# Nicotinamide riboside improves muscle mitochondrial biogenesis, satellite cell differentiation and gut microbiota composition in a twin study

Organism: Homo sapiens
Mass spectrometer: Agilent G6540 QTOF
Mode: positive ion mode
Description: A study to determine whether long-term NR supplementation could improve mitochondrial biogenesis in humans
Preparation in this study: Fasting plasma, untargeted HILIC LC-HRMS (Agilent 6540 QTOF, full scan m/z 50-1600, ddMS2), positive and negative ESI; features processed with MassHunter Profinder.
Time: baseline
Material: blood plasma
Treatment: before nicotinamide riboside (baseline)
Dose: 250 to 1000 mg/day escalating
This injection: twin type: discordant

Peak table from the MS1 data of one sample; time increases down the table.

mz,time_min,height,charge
817.714,3.42,1.3e3,-
836.646,3.42,1.3e3,-
880.504,3.42,1.3e3,-
878.505,3.42,1.3e3,-
819.712,3.42,1.3e3,-
863.568,3.42,1.2e3,-
842.640,3.42,1.2e3,-
882.502,3.42,1.0e3,-
964.222,3.42,9.8e2,-
857.579,3.42,9.7e2,-
987.146,3.42,9.0e2,-
821.710,3.42,8.8e2,-
985.147,3.42,8.3e2,-
1002.083,3.42,8.1e2,-
226.163,3.42,7.8e2,-
710.344,3.42,7.7e2,-
855.577,3.42,7.7e2,-
920.365,3.42,7.6e2,-
926.356,3.42,7.2e2,-
962.224,3.42,7.2e2,-
989.147,3.42,6.1e2,-
312.323,3.42,5.3e2,-
813.718,3.42,5.3e2,-
865.564,3.42,5.1e2,-
823.704,3.42,4.5e2,-
376.298,3.43,2.4e3,-
1008.076,3.43,2.4e3,-
1006.080,3.43,2.2e3,-
1010.073,3.43,2.1e3,-
334.694,3.43,2.0e3,-
560.486,3.43,1.9e3,-
264.756,3.43,1.7e3,-
1004.079,3.43,1.6e3,-
634.420,3.43,1.3e3,-
708.350,3.43,1.3e3,-
1012.072,3.43,1.2e3,-
55.989,3.43,1.1e3,-
478.208,3.43,1.0e3,-
796.781,3.43,8.6e2,-
959.968,3.43,6.9e2,-
947.287,3.43,6.8e2,-
983.151,3.43,6.6e2,-
786.278,3.43,6.0e2,-
991.142,3.43,5.9e2,-
706.356,3.43,5.8e2,-
968.215,3.43,5.7e2,-
664.460,3.43,5.0e2,-
970.212,3.43,4.4e2,-
490.549,3.43,4.1e2,-
615.483,3.43,4.0e2,-
1178.549,3.43,3.9e2,-
186.829,3.44,2.1e3,-
410.623,3.44,2.0e3,-
166.086,3.44,1.8e3,-
412.621,3.44,1.7e3,-
486.552,3.44,1.7e3,-
484.556,3.44,1.4e3,-
710.350,3.44,1.1e3,-
562.484,3.44,1.1e3,-
784.279,3.44,9.9e2,-
558.490,3.44,9.8e2,-
632.421,3.44,9.6e2,-
276.197,3.44,9.3e2,-
482.560,3.44,9.0e2,-
340.686,3.44,8.5e2,-
712.345,3.44,8.5e2,-
636.416,3.44,8.1e2,-
364.343,3.44,7.3e2,-
333.300,3.44,6.1e2,-
638.412,3.44,5.9e2,-
556.488,3.44,5.4e2,-
91.966,3.44,5.1e2,-
488.549,3.45,1.0e3,-
468.223,3.45,7.9e2,-
190.825,3.45,7.2e2,-
408.626,3.45,7.1e2,-
564.477,3.45,5.1e2,-
432.311,3.45,5.0e2,-
184.048,3.48,4.4e2,-
71.037,3.49,8.0e2,-
73.034,3.51,4.0e2,-
261.079,3.52,4.0e2,-
464.192,3.53,1.5e3,-
366.374,3.53,1.3e3,-
189.059,3.53,9.0e2,-
195.124,3.53,8.7e2,-
497.422,3.53,5.1e2,-
142.086,3.53,4.6e2,-
173.092,3.54,2.1e3,-
488.551,3.54,7.7e2,-
227.032,3.54,6.7e2,-
594.160,3.54,6.6e2,-
184.047,3.54,6.5e2,-
435.180,3.54,6.2e2,-
636.414,3.54,5.4e2,-
260.071,3.54,5.2e2,-
116.891,3.55,1.4e3,-
225.035,3.55,1.2e3,-
1008.080,3.55,9.1e2,-
520.339,3.55,7.9e2,1
391.342,3.55,7.9e2,-
190.823,3.55,7.1e2,-
1006.078,3.55,6.7e2,-
990.104,3.55,6.0e2,-
258.101,3.55,5.5e2,-
522.355,3.55,5.3e2,-
1012.065,3.55,5.3e2,-
217.003,3.55,5.2e2,-
1004.077,3.55,5.1e2,-
392.650,3.55,4.4e2,-
283.008,3.56,1.7e3,-
336.323,3.56,1.7e3,1
285.005,3.56,1.5e3,-
394.649,3.56,1.1e3,-
408.180,3.56,9.9e2,-
992.100,3.56,7.8e2,-
1010.072,3.56,6.9e2,-
547.398,3.56,5.9e2,-
760.581,3.56,5.6e2,-
996.090,3.56,5.0e2,-
187.074,3.56,4.0e2,-
465.195,3.56,3.8e2,-
377.325,3.57,1.5e3,-
363.145,3.57,1.3e3,-
364.142,3.57,1.0e3,-
227.170,3.57,8.4e2,-
470.578,3.57,8.2e2,-
758.568,3.57,8.0e2,-
320.964,3.57,7.5e2,-
544.510,3.57,6.7e2,-
269.977,3.57,6.6e2,-
425.370,3.57,6.2e2,-
618.446,3.57,6.0e2,-
370.879,3.57,5.9e2,-
297.242,3.57,5.0e2,-
262.253,3.57,4.9e2,-
620.443,3.57,4.8e2,-
988.104,3.57,4.8e2,-
334.310,3.57,4.8e2,-
694.377,3.57,4.7e2,-
546.507,3.57,4.5e2,-
632.417,3.57,4.4e2,-
290.285,3.57,3.9e2,-
663.454,3.58,1.9e3,-
188.826,3.58,1.9e3,-
376.298,3.58,1.4e3,-
312.156,3.58,9.6e2,-
322.714,3.58,7.5e2,-
1008.069,3.58,7.0e2,-
994.101,3.58,6.7e2,-
472.576,3.58,6.4e2,-
381.158,3.58,6.2e2,-
322.961,3.58,6.1e2,-
616.455,3.58,5.9e2,-
237.233,3.58,5.8e2,-
266.106,3.58,5.6e2,-
694.371,3.58,5.3e2,-
524.372,3.58,5.2e2,-
428.338,3.58,5.2e2,-
798.781,3.58,4.8e2,-
542.513,3.58,4.8e2,-
308.116,3.58,4.7e2,-
115.061,3.58,4.3e2,-
857.571,3.58,4.2e2,-
468.582,3.59,1.2e3,-
301.119,3.59,9.6e2,-
246.785,3.59,7.1e2,-
243.207,3.59,5.3e2,-
200.128,3.59,4.9e2,-
525.134,3.59,4.5e2,-
292.901,3.59,4.1e2,-
474.575,3.59,3.9e2,-
496.341,3.60,1.6e3,1
203.065,3.60,9.0e2,-
346.133,3.60,7.8e2,-
234.221,3.60,7.5e2,-
469.392,3.60,7.2e2,-
615.090,3.60,5.4e2,-
836.644,3.60,4.6e2,-
466.581,3.60,4.3e2,-
863.566,3.60,4.2e2,-
548.506,3.60,4.2e2,-
337.143,3.61,2.2e3,-
320.717,3.61,1.2e3,-
244.191,3.61,1.1e3,-
600.468,3.61,1.1e3,-
266.223,3.61,6.9e2,-
114.065,3.61,6.7e2,-
157.170,3.61,6.3e2,-
289.294,3.61,6.1e2,-
213.196,3.61,5.7e2,-
59.060,3.61,5.0e2,-
299.139,3.61,4.8e2,-
251.155,3.61,4.8e2,-
365.346,3.61,4.5e2,-
174.124,3.61,4.4e2,-
504.206,3.61,4.3e2,-
675.673,3.62,6.6e2,1
324.057,3.62,5.9e2,-
794.786,3.62,4.8e2,-
196.023,3.63,1.5e3,-
226.160,3.63,1.3e3,-
318.719,3.63,7.7e2,-
347.314,3.63,5.5e2,-
815.714,3.63,5.0e2,-
219.069,3.63,4.4e2,-
243.134,3.64,7.5e2,-
158.154,3.64,6.5e2,-
305.046,3.64,5.8e2,-
222.114,3.64,5.3e2,-
796.785,3.64,5.3e2,-
170.855,3.64,4.9e2,-
126.110,3.64,4.7e2,-
288.229,3.64,4.7e2,-
439.121,3.64,3.9e2,-
350.113,3.65,8.9e2,-
333.300,3.65,7.4e2,-
702.535,3.65,6.0e2,-
155.118,3.65,5.9e2,-
346.071,3.65,4.7e2,-
410.412,3.65,4.6e2,-
496.421,3.66,2.1e3,-
122.081,3.66,1.1e3,-
375.099,3.66,8.1e2,-
199.065,3.66,8.0e2,-
363.312,3.66,6.3e2,-
248.782,3.66,5.1e2,-
688.517,3.66,4.1e2,-
343.296,3.66,3.9e2,-
483.408,3.67,1.4e3,1
244.786,3.67,7.9e2,-
402.099,3.67,7.2e2,-
81.988,3.67,6.2e2,-
672.524,3.67,5.7e2,-
213.140,3.67,4.8e2,-
162.060,3.67,4.4e2,-
585.358,3.67,4.3e2,-
842.635,3.67,4.3e2,-
131.118,3.68,1.5e3,-
707.493,3.68,8.0e2,1
396.646,3.68,6.9e2,-
199.063,3.68,5.9e2,-
446.135,3.68,5.4e2,-
476.193,3.68,4.8e2,-
197.127,3.68,4.2e2,-
272.234,3.69,6.6e2,-
227.155,3.69,6.0e2,-
283.176,3.69,5.0e2,-
103.049,3.69,3.8e2,-
273.049,3.70,1.5e3,-
584.474,3.70,1.1e3,-
241.192,3.70,7.3e2,-
242.223,3.70,5.4e2,-
229.200,3.70,5.3e2,-
364.308,3.70,4.2e2,-
170.080,3.70,3.9e2,-
350.326,3.72,2.2e3,1
628.499,3.72,7.3e2,-
195.147,3.72,6.9e2,-
212.147,3.72,6.3e2,-
601.472,3.72,5.1e2,-
454.374,3.72,5.0e2,-
334.306,3.72,4.1e2,-
570.457,3.73,2.2e3,-
664.458,3.73,9.7e2,-
557.445,3.73,7.7e2,-
114.091,3.73,5.9e2,-
300.199,3.73,3.9e2,-
364.341,3.74,1.5e3,-
312.323,3.74,1.1e3,1
226.183,3.74,1.0e3,-
157.170,3.74,5.3e2,-
162.128,3.74,4.4e2,-
199.129,3.75,7.8e2,-
210.158,3.75,4.8e2,-
214.179,3.75,4.7e2,-
394.312,3.75,4.3e2,-
196.146,3.75,4.2e2,-
243.288,3.76,9.5e2,-
136.112,3.76,9.0e2,-
644.494,3.76,6.3e2,-
150.127,3.76,4.8e2,-
181.134,3.76,4.8e2,-
308.294,3.77,1.5e3,1
312.325,3.77,1.0e3,1
202.917,3.78,8.2e2,-
285.298,3.78,7.4e2,-
565.566,3.78,6.3e2,-
246.783,3.78,6.0e2,-
139.050,3.78,5.8e2,-
540.447,3.79,1.8e3,-
453.346,3.79,3.9e2,-
512.416,3.80,1.9e3,-
281.090,3.80,5.8e2,-
312.157,3.80,4.3e2,-
468.390,3.81,2.2e3,-
336.315,3.81,8.9e2,-
585.478,3.81,5.1e2,-
614.484,3.82,1.6e3,-
164.074,3.82,9.5e2,-
452.395,3.83,2.2e3,-
227.169,3.83,1.1e3,-
96.922,3.83,7.9e2,-
237.231,3.83,5.7e2,-
243.207,3.83,4.5e2,-
358.092,3.84,4.7e2,-
410.345,3.84,3.9e2,-
351.330,3.85,5.6e2,-
287.196,3.86,1.9e3,-
556.442,3.86,1.6e3,-
378.325,3.86,7.9e2,-
122.054,3.86,5.7e2,-
702.537,3.86,4.1e2,-
202.156,3.87,2.1e3,-
188.140,3.87,1.2e3,-
316.321,3.87,7.4e2,-
131.162,3.87,5.1e2,-
145.075,3.87,4.4e2,-
428.337,3.88,8.1e2,-
175.108,3.89,1.2e3,-
262.254,3.89,6.7e2,-
347.313,3.89,5.4e2,-
213.144,3.89,5.3e2,-
538.538,3.89,5.0e2,-
659.512,3.89,4.7e2,-
440.356,3.89,4.5e2,-
166.085,3.90,8.2e2,-
701.409,3.90,4.4e2,-
309.296,3.91,4.8e2,-
300.200,3.91,4.8e2,-
354.339,3.91,4.3e2,-
707.490,3.92,7.9e2,-
229.199,3.92,6.2e2,-
199.129,3.92,6.0e2,-
391.338,3.92,4.5e2,-
155.117,3.92,4.0e2,-
453.397,3.93,7.9e2,-
158.153,3.93,7.5e2,-
363.310,3.93,7.0e2,-
702.530,3.93,5.9e2,-
344.227,3.93,3.9e2,-
424.363,3.94,2.4e3,-
226.159,3.94,9.3e2,-
322.285,3.94,8.7e2,-
541.449,3.94,7.9e2,-
256.174,3.94,6.4e2,-
384.347,3.95,1.2e3,-
200.128,3.95,5.4e2,-
280.237,3.95,5.3e2,-
141.066,3.95,4.7e2,-
272.232,3.95,4.6e2,-
380.337,3.96,1.8e3,1
409.371,3.96,7.6e2,-
226.178,3.96,6.8e2,-
358.093,3.96,5.0e2,-
658.509,3.97,1.1e3,-
282.279,3.97,6.6e2,-
365.341,3.97,5.1e2,-
288.290,3.98,1.9e3,-
226.182,3.98,8.1e2,-
89.060,3.98,8.0e2,-
425.367,3.98,7.1e2,-
615.487,3.98,6.8e2,-
440.382,3.98,4.9e2,-
702.537,3.98,4.5e2,-
139.050,3.98,4.2e2,-
122.061,3.99,1.3e3,-
257.223,3.99,5.3e2,-
498.402,3.99,4.7e2,-
59.060,3.99,4.5e2,-
710.202,3.99,4.4e2,-
228.196,4.00,1.9e3,-
244.191,4.00,8.8e2,-
378.322,4.00,8.0e2,-
193.144,4.00,7.7e2,-
571.461,4.00,7.6e2,-
513.418,4.00,7.5e2,-
213.196,4.00,5.0e2,-
133.076,4.00,4.6e2,-
213.137,4.00,4.6e2,-
703.537,4.00,4.4e2,-
181.133,4.00,4.2e2,-
243.206,4.01,5.2e2,-
406.200,4.01,4.1e2,-
453.343,4.02,4.8e2,-
672.530,4.02,4.3e2,-
145.985,4.02,4.1e2,-
585.481,4.02,4.0e2,-
167.154,4.02,4.0e2,-
336.314,4.03,1.2e3,-
122.095,4.03,9.9e2,-
80.947,4.03,5.9e2,-
408.368,4.04,2.2e3,-
469.392,4.04,7.6e2,-
227.155,4.05,6.1e2,-
139.123,4.06,1.4e3,-
391.343,4.06,6.9e2,-
261.182,4.06,6.2e2,-
157.169,4.06,3.9e2,-
125.107,4.07,2.3e3,-
